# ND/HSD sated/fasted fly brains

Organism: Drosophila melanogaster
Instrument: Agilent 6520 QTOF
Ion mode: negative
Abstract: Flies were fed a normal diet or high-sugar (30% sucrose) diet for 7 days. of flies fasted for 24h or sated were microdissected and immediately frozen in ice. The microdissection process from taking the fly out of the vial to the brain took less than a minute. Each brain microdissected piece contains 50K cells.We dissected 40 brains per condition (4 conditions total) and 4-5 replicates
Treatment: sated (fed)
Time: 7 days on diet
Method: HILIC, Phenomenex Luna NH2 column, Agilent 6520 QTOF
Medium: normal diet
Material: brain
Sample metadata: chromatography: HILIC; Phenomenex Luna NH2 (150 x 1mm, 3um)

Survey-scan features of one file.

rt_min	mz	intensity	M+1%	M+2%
22.28	350.853	8.1e2	-	-
22.30	233.046	9.7e2	-	-
22.31	186.982	9.3e2	-	-
22.31	494.935	8.3e2	-	-
22.31	517.851	8.1e2	-	-
22.33	270.880	2.2e3	-	-
22.35	254.908	1.4e3	-	-
22.35	204.912	9.3e2	-	-
22.41	260.921	9.9e2	-	-
22.43	288.909	2.0e3	-	-
22.43	374.855	1.0e3	-	-
22.46	257.924	1.7e3	-	-
22.46	259.922	1.3e3	-	-
22.46	364.890	1.2e3	-	-
22.48	578.815	1.2e3	-	-
22.51	186.981	1.1e3	-	-
22.51	314.885	9.7e2	-	-
22.51	256.897	8.8e2	-	-
22.56	195.938	9.0e2	-	-
22.58	254.904	1.5e3	-	-
22.58	141.016	9.5e2	-	-
22.58	371.865	8.6e2	-	-
22.60	212.913	1.0e3	-	-
22.65	176.981	1.4e3	-	-
22.65	122.968	9.8e2	-	-
22.65	204.913	9.2e2	-	-
22.66	430.834	1.8e3	-	-
22.66	330.901	1.3e3	-	-
22.66	254.961	1.2e3	-	-
22.66	490.801	1.1e3	-	-
22.66	533.810	8.5e2	-	-
22.70	519.015	1.1e3	-	-
22.70	260.916	1.0e3	-	-
22.71	463.979	1.5e3	-	-
22.71	463.024	1.5e3	-	-
22.73	440.040	2.1e3	-	-
22.73	252.924	1.6e3	-	-
22.73	463.020	1.5e3	-	-
22.73	354.856	1.2e3	-	-
22.73	415.875	9.9e2	-	-
22.73	116.025	8.1e2	-	-
22.75	503.999	2.6e3	23	-
22.76	378.991	1.1e3	-	-
22.78	312.895	3.2e3	-	-
22.78	272.880	1.4e3	-	-
22.78	390.865	1.1e3	-	-
22.81	552.817	1.3e3	-	-
22.81	334.871	8.8e2	-	-
22.83	358.880	1.6e3	-	-
22.83	343.993	1.2e3	-	-
22.83	441.870	9.1e2	-	-
22.83	186.986	8.5e2	-	-
22.86	372.863	1.8e3	-	-
22.88	196.918	1.1e3	-	-
22.90	210.917	3.1e3	-	-
22.90	416.865	1.1e3	-	-
22.90	150.938	1.0e3	-	-
22.90	212.916	1.0e3	-	-
22.93	364.890	1.3e3	-	-
22.93	415.872	1.1e3	-	-
22.93	432.831	8.1e2	-	-
22.95	380.900	1.2e3	-	-
22.95	353.858	1.0e3	-	-
22.95	455.834	9.0e2	-	-
22.95	316.872	8.8e2	-	-
22.96	254.907	2.1e3	-	-
22.96	255.233	9.5e2	-	-
22.96	306.076	9.3e2	-	-
22.96	198.955	8.5e2	-	-
22.98	132.936	2.3e3	-	-
22.98	176.931	2.1e3	-	-
22.98	259.921	1.5e3	-	-
22.98	996.010	1.0e3	-	-
23.00	192.904	2.4e3	-	-
23.00	257.925	1.8e3	-	-
23.00	212.913	1.0e3	-	-
23.01	288.910	1.8e3	-	-
23.01	204.910	8.0e2	-	-
23.05	638.779	9.0e2	-	-
23.06	343.072	1.8e3	-	-
23.06	150.938	1.0e3	-	-
23.06	350.851	8.4e2	-	-
23.08	254.957	1.5e3	-	-
23.08	157.124	1.4e3	-	-
23.08	372.860	1.3e3	-	-
23.10	440.872	2.2e3	-	-
23.10	517.037	1.5e3	-	-
23.10	196.916	1.2e3	-	-
23.10	343.997	1.2e3	-	-
23.10	380.904	1.1e3	-	-
23.10	208.071	9.8e2	-	-
23.10	212.910	9.7e2	-	-
23.10	432.832	8.3e2	-	-
23.11	656.791	9.9e2	-	-
23.16	270.927	9.9e2	-	-
23.16	374.855	9.9e2	-	-
23.16	260.917	9.1e2	-	-
23.18	338.986	3.0e3	-	-
23.18	345.008	2.3e3	-	-
23.18	134.971	1.1e3	-	-
23.18	390.865	1.1e3	-	-
23.18	176.045	1.0e3	-	-
23.18	155.061	9.3e2	-	-
23.20	294.888	3.0e3	-	-
23.20	252.921	1.6e3	-	-
23.20	413.873	9.4e2	-	-
23.21	360.969	1.1e3	-	-
23.21	380.900	9.9e2	-	-
23.23	208.935	2.6e3	-	-
23.23	272.882	1.1e3	-	-
23.23	996.008	1.1e3	-	-
23.25	259.920	1.3e3	-	-
23.25	1000.921	9.4e2	-	-
23.28	416.871	1.0e3	-	-
23.28	432.828	9.4e2	-	-
23.28	350.855	8.9e2	-	-
23.30	132.936	1.8e3	-	-
23.31	256.897	8.7e2	-	-
23.35	196.918	1.1e3	-	-
23.36	432.832	8.1e2	-	-
23.38	612.783	8.0e2	-	-
23.40	314.892	1.2e3	-	-
23.40	186.976	9.6e2	-	-
23.41	354.853	1.3e3	-	-
23.41	390.862	1.0e3	-	-
23.43	210.920	2.9e3	-	-
23.43	462.064	1.2e3	-	-
23.43	1041.048	1.1e3	-	-
23.43	656.788	1.0e3	-	-
23.45	230.530	1.8e3	-	-
23.45	176.982	1.1e3	-	-
23.48	440.874	2.2e3	-	-
23.50	208.934	2.2e3	-	-
23.50	354.857	1.1e3	-	-
23.50	399.865	8.8e2	-	-
23.51	150.938	8.5e2	-	-
23.53	274.880	2.6e3	-	-
23.56	380.901	9.3e2	-	-
23.58	372.861	1.7e3	-	-
23.58	520.842	8.4e2	-	-
23.60	358.880	1.5e3	-	-
23.63	176.929	1.7e3	-	-
23.65	612.783	8.7e2	-	-
23.68	501.838	8.2e2	-	-
23.68	233.046	8.0e2	-	-
23.71	212.912	1.0e3	-	-
23.80	186.977	1.1e3	-	-
23.81	380.902	1.1e3	-	-
23.83	255.231	8.0e2	-	-
23.85	656.794	1.1e3	-	-
23.85	176.043	9.5e2	-	-
23.85	150.942	8.6e2	-	-
23.86	596.806	8.1e2	-	-
23.91	442.016	2.2e3	-	-
23.91	330.902	1.4e3	-	-
23.91	416.869	1.1e3	-	-
23.93	176.979	1.2e3	-	-
23.93	276.883	9.9e2	-	-
23.93	343.996	8.8e2	-	-
23.93	378.988	8.6e2	-	-
23.95	374.854	1.7e3	-	-
23.95	314.892	1.3e3	-	-
23.95	196.916	1.2e3	-	-
23.95	442.869	1.0e3	-	-
23.95	956.968	9.2e2	-	-
23.96	252.924	1.6e3	-	-
23.96	272.880	1.3e3	-	-
24.00	413.873	1.0e3	-	-
24.01	455.834	1.0e3	-	-
24.01	612.785	9.9e2	-	-
24.01	150.937	8.0e2	-	-
24.03	880.022	2.2e3	-	-
24.03	270.884	2.2e3	-	-
24.03	1030.010	1.4e3	-	-
24.03	186.977	1.3e3	-	-
24.05	311.903	1.4e3	-	-
24.05	413.824	1.1e3	-	-
24.15	293.893	2.6e3	-	-
24.15	427.006	2.2e3	20	-
24.16	254.905	2.0e3	-	-
24.18	364.888	9.8e2	-	-
24.18	233.042	9.6e2	-	-
24.20	330.898	1.3e3	-	-
24.23	550.771	8.8e2	-	-
24.25	380.902	1.2e3	35	-
24.25	134.975	9.8e2	-	-
24.26	353.855	8.9e2	-	-
24.28	380.906	1.4e3	-	-
24.30	332.884	9.0e2	-	-
24.33	364.892	1.0e3	-	-
24.35	378.992	9.3e2	-	-
24.38	413.827	1.1e3	-	-
24.40	354.855	1.3e3	-	-
24.40	186.977	1.3e3	-	-
24.40	413.875	1.2e3	-	-
24.41	416.873	1.3e3	-	-
24.41	330.848	8.6e2	-	-
24.45	458.832	1.6e3	-	-
24.45	520.847	1.1e3	-	-
24.45	339.895	1.0e3	-	-
24.46	150.937	1.0e3	-	-
24.46	442.871	8.9e2	-	-
24.50	330.904	1.5e3	-	-
24.51	252.925	1.6e3	-	-
24.51	413.864	1.2e3	-	-
24.51	255.233	1.1e3	-	-
24.51	477.839	1.0e3	-	-
24.51	516.802	8.2e2	-	-
24.53	580.813	1.4e3	-	-
24.53	374.853	1.4e3	30	-
24.53	595.790	8.5e2	-	-
24.55	275.882	1.0e3	-	-
24.56	372.861	1.9e3	-	-
24.60	233.043	1.1e3	-	-
24.61	442.868	1.1e3	-	-
24.61	150.939	9.3e2	-	-
24.63	430.834	1.9e3	-	-
24.66	198.954	8.6e2	-	-
24.68	1041.041	2.0e3	-	-
24.68	332.890	8.0e2	-	-
24.70	197.039	1.1e3	-	-
24.70	560.805	9.7e2	-	-
24.71	270.881	2.8e3	-	-
24.71	657.791	8.9e2	-	-
24.73	192.903	2.4e3	-	-
24.73	176.929	2.2e3	-	-
24.73	252.923	1.5e3	-	-
24.73	458.828	1.3e3	-	-
24.75	176.045	1.0e3	-	-
24.76	207.070	3.3e3	-	-
24.76	254.907	2.2e3	-	-
24.76	358.880	1.8e3	-	-
24.76	392.854	9.3e2	-	-
24.76	502.837	8.5e2	-	-
24.80	288.909	2.1e3	-	-
24.81	285.047	8.7e2	-	-
24.88	318.888	2.1e3	-	-
24.88	415.873	1.4e3	-	-
24.88	416.869	1.3e3	-	-
24.88	374.860	1.1e3	-	-
24.90	294.888	3.5e3	-	-
24.91	254.905	2.1e3	-	-
24.91	134.973	1.3e3	-	-
24.93	166.023	2.5e3	-	-
24.93	374.855	1.2e3	-	-
24.93	551.816	8.8e2	-	-
24.95	176.932	2.1e3	-	-
24.95	254.956	1.4e3	-	-
24.95	176.980	1.2e3	-	-
24.95	276.881	1.1e3	-	-
24.95	553.813	9.9e2	-	-
24.95	596.812	9.7e2	50	-
24.95	208.071	8.9e2	-	-
24.95	734.772	8.2e2	-	-
24.96	312.897	3.5e3	-	-
24.96	314.889	1.5e3	-	-
24.96	155.060	1.3e3	-	-
24.96	442.869	1.1e3	-	-
24.96	212.915	1.1e3	-	-
24.96	275.879	8.3e2	-	-
24.98	275.883	8.6e2	-	-
25.00	372.863	1.8e3	-	-
25.01	272.883	1.5e3	-	-
25.01	186.975	1.3e3	-	-
25.01	595.788	8.1e2	-	-
25.03	390.865	1.4e3	-	-
25.03	350.851	9.3e2	-	-
25.05	212.917	1.0e3	-	-
25.05	516.800	8.9e2	-	-
25.05	295.889	8.6e2	-	-
25.05	235.917	8.2e2	-	-
25.06	499.841	1.1e3	-	-
25.06	330.844	8.7e2	-	-
25.08	596.800	8.6e2	56	-
25.10	141.017	8.7e2	-	-
25.10	630.792	8.2e2	-	-
25.10	379.907	8.2e2	-	-
25.11	458.831	1.5e3	-	-
25.15	272.879	1.1e3	-	-
25.16	176.932	1.9e3	-	-
25.16	137.938	1.2e3	-	-
25.18	490.797	1.5e3	-	-
25.20	196.913	1.2e3	-	-
25.20	691.975	1.0e3	-	-
25.23	332.885	8.9e2	-	-
25.25	596.804	8.6e2	-	-
25.26	413.822	1.2e3	-	-
25.28	1000.922	1.2e3	-	-
25.30	176.977	1.1e3	-	-
25.31	186.973	1.7e3	-	-
25.31	399.863	1.2e3	-	-
25.36	594.775	1.9e3	-	-
25.36	374.850	1.3e3	-	-
25.36	501.837	9.6e2	-	-
25.38	212.915	1.1e3	-	-
25.40	233.048	1.1e3	-	-
25.40	197.038	8.6e2	-	-
25.40	760.767	8.5e2	-	-
25.41	254.906	2.1e3	-	-
25.41	657.791	9.8e2	-	-
25.41	554.815	8.8e2	-	-
25.43	415.870	1.5e3	-	-
25.43	374.856	1.0e3	-	-
25.43	332.879	9.0e2	-	-
25.45	311.902	1.5e3	-	-
25.45	233.042	1.0e3	-	-
25.46	431.829	8.3e2	-	-
25.48	212.911	9.6e2	-	-
25.48	276.882	9.3e2	-	-
25.51	358.882	1.5e3	-	-
25.51	658.793	9.4e2	-	-
25.53	186.978	1.4e3	-	-
25.53	655.791	1.0e3	-	-
25.53	596.807	9.3e2	-	-
25.53	452.824	8.3e2	-	-
25.56	285.048	8.2e2	-	-
25.56	275.881	8.2e2	-	-
25.58	639.782	9.2e2	-	-
25.63	1030.013	1.4e3	-	-
25.63	1000.924	1.3e3	-	-
25.65	314.890	1.3e3	-	-
25.65	272.879	1.1e3	-	-
25.68	353.857	1.4e3	-	-
25.68	374.854	1.2e3	-	-
25.70	270.884	2.4e3	-	-
25.71	176.981	9.7e2	-	-
25.71	516.801	8.7e2	-	-
25.71	492.800	8.1e2	-	-
25.73	364.891	1.2e3	-	-
25.73	176.046	1.0e3	-	-
25.73	275.881	9.3e2	-	-
25.75	399.862	1.2e3	-	-
25.78	295.889	8.0e2	-	-
25.80	272.884	1.1e3	-	-
25.83	254.956	1.2e3	-	-
25.85	550.772	9.0e2	-	-
25.86	134.971	1.2e3	-	-
25.91	399.859	1.1e3	-	-
25.91	216.919	9.6e2	-	-
25.91	198.956	8.3e2	-	-
25.93	176.043	8.9e2	-	-
25.95	520.847	1.2e3	-	-
25.95	276.931	9.3e2	-	-
25.96	254.954	1.1e3	-	-
25.96	233.041	1.1e3	-	-
25.98	455.835	1.5e3	-	-
25.98	334.869	8.3e2	-	-
26.00	431.835	8.2e2	-	-
26.01	594.776	1.9e3	-	-
26.03	413.824	1.9e3	-	-
26.03	413.874	1.5e3	-	-
26.03	114.926	1.3e3	-	-
26.03	379.909	8.5e2	-	-
26.04	134.973	1.3e3	-	-
26.04	332.876	9.3e2	-	-
26.04	560.806	9.0e2	-	-
26.06	270.882	2.9e3	-	-
26.06	580.814	1.4e3	-	-
26.06	314.893	1.3e3	-	-
26.06	272.882	1.3e3	-	-
26.08	392.853	8.2e2	-	-
26.11	536.807	2.2e3	-	-
26.11	390.866	1.4e3	-	-
26.11	595.787	8.9e2	-	-
26.13	371.868	1.6e3	-	-
26.13	233.043	9.3e2	-	-
26.13	253.022	8.3e2	-	-
26.14	364.886	1.3e3	-	-
26.16	252.923	1.6e3	-	-
26.16	186.976	1.6e3	-	-
26.16	254.957	1.4e3	-	-
26.16	527.970	1.1e3	-	-
26.16	596.803	1.0e3	-	-
26.18	537.809	8.0e2	-	-
26.19	426.024	1.9e3	-	-
26.19	197.040	1.1e3	-	-
26.19	196.932	1.0e3	-	-
26.19	285.049	8.2e2	-	-
26.19	141.017	8.0e2	-	-
26.21	505.988	3.3e3	-	-
26.21	657.792	1.0e3	-	-
26.23	332.884	1.2e3	-	-
26.23	655.790	9.2e2	-	-
26.24	176.931	2.1e3	-	-
26.24	372.863	2.1e3	-	-
26.28	176.933	1.8e3	-	-
26.28	501.839	9.4e2	-	-
26.29	311.903	1.9e3	-	-
26.33	374.859	1.4e3	-	-
26.33	554.815	1.0e3	-	-
26.34	212.913	1.5e3	-	-
26.34	374.850	1.1e3	-	-
26.34	94.981	9.6e2	-	-
26.36	734.769	8.8e2	-	-
26.38	358.879	1.4e3	-	-
26.39	254.907	2.3e3	-	-
26.39	314.887	1.5e3	-	-
26.39	442.869	1.2e3	-	-
26.41	579.815	2.0e3	-	-
26.41	399.866	9.3e2	-	-
